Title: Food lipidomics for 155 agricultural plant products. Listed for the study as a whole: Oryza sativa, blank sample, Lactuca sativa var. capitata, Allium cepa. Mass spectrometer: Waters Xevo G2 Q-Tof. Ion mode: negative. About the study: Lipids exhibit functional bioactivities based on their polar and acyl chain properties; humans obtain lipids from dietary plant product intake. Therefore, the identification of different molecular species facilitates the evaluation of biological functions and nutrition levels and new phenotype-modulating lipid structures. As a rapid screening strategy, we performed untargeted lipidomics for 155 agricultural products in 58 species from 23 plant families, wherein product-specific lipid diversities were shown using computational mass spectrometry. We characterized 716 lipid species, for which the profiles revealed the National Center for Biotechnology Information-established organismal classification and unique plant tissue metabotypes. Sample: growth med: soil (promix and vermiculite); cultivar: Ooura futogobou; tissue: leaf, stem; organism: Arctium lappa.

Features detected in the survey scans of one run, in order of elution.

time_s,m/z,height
504,734.452,2.3e2
504,167.877,2.5e2
504,691.439,2.2e2
504,753.447,1.5e2
505,127.055,1.6e2
505,122.038,1.6e2
506,734.462,2.4e2
506,793.437,2.4e2
506,729.414,2.2e2
506,545.487,2.1e2
506,951.500,2.0e2
506,123.054,1.8e2
506,756.444,4.8e2
506,130.044,1.5e2
506,158.978,4.6e2
507,672.468,5.9e2
507,100.935,4.9e2
507,106.042,2.1e2
507,121.042,1.8e2
507,669.451,5.2e2
507,937.535,4.6e2
507,322.710,2.1e2
507,136.052,1.5e2
508,144.882,6.5e2
508,697.480,4.2e2
508,199.806,1.8e2
508,769.436,1.6e2
508,320.713,2.0e2
508,148.053,1.8e2
508,952.529,1.5e2
509,951.522,2.5e2
509,195.817,3.2e2
509,691.430,2.6e2
509,180.840,5.5e2
510,939.530,2.4e2
510,938.527,1.8e2
510,698.483,1.7e2
510,100.932,5.3e2
510,545.494,2.1e2
511,134.037,2.2e2
511,485.277,2.1e2
511,697.472,3.1e2
511,320.721,1.8e2
512,670.460,1.9e2
512,221.842,1.7e2
512,669.449,5.5e2
512,120.059,2.5e2
512,219.841,2.9e2
512,758.455,1.6e2
512,545.487,1.6e2
513,195.810,2.8e2
513,137.008,1.8e2
513,123.059,2.5e2
513,673.496,2.0e2
514,158.973,3.4e2
514,216.909,1.9e2
514,756.426,1.7e2
514,195.807,5.4e2
514,124.049,2.1e2
515,182.839,1.7e2
515,545.498,2.7e2
516,144.882,4.2e2
516,322.715,4.0e2
516,669.454,3.6e2
516,136.051,2.7e2
516,816.676,3.3e2
516,142.883,3.0e2
516,197.809,2.9e2
516,195.811,2.4e2
516,692.431,2.0e2
516,107.028,1.5e2
516,199.807,2.4e2
516,793.417,1.7e2
517,320.716,2.2e2
517,158.977,2.9e2
517,113.001,2.3e2
517,672.457,4.7e2
518,696.464,5.8e2
518,545.503,2.4e2
518,322.710,2.0e2
518,769.431,1.9e2
518,951.505,1.7e2
519,318.724,1.7e2
519,793.440,2.2e2
519,320.721,2.0e2
519,756.448,3.3e2
519,939.530,1.8e2
520,195.808,3.5e2
520,182.838,2.8e2
520,322.717,2.6e2
520,167.877,2.1e2
520,769.422,2.8e2
520,124.053,1.9e2
520,148.056,2.3e2
521,134.037,1.9e2
521,158.977,4.3e2
521,697.483,4.6e2
521,139.048,2.8e2
522,545.493,2.2e2
522,699.485,1.5e2
